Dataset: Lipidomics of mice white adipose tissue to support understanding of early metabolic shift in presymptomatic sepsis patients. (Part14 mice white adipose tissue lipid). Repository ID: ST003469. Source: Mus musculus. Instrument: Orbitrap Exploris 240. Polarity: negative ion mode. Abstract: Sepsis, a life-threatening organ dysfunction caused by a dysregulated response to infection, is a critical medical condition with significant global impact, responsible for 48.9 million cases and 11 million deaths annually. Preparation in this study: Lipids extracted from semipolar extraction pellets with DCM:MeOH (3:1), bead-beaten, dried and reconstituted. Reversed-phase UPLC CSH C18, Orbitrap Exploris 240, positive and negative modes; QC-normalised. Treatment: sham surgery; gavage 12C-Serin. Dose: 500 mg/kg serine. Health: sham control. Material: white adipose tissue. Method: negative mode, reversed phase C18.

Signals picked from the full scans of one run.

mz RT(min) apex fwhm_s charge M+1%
222.811 0.55 2.6e6 3 - -
207.837 0.55 2.0e6 3 1 2
201.802 0.55 1.9e6 3 - -
205.840 0.55 1.9e6 3 - -
257.819 0.55 6.0e5 5 - -
255.822 0.55 5.6e5 5 - -
216.822 0.55 4.5e5 2 - -
241.824 0.56 2.3e6 3 - -
243.820 0.56 1.9e6 2 - -
228.846 0.56 9.3e5 3 - -
242.898 0.56 7.6e5 3 - -
230.843 0.56 6.7e5 3 - -
244.895 0.56 5.5e5 3 - -
206.855 0.56 4.4e5 2 - -
245.817 0.56 4.3e5 2 - -
278.828 0.56 3.2e5 3 - -
217.866 0.58 6.1e5 5 - -
219.863 0.58 3.5e5 3 - -
210.950 0.62 8.5e5 3 - -
256.955 0.62 6.3e5 8 - -
221.025 0.62 3.7e5 10 - -
493.242 0.62 2.8e5 5 - -
291.885 0.63 1.8e6 5 - -
301.914 0.63 1.4e6 5 1 13
282.989 0.63 1.3e6 5 1 13
293.882 0.63 1.2e6 4 1 17
451.016 0.63 9.6e5 3 1 28
300.999 0.63 8.7e5 4 - -
337.890 0.63 6.8e5 4 - -
327.862 0.63 6.3e5 5 - -
329.859 0.63 6.3e5 5 1 11
469.941 0.63 4.8e5 3 - -
347.919 0.63 4.2e5 3 - -
311.943 0.63 3.9e5 4 - -
461.909 0.63 2.8e5 3 - -
339.956 0.64 1.0e6 5 - -
461.978 0.64 6.9e5 4 1 35
405.925 0.64 4.8e5 4 1 31
339.887 0.64 4.4e5 4 - -
459.912 0.64 3.3e5 3 - -
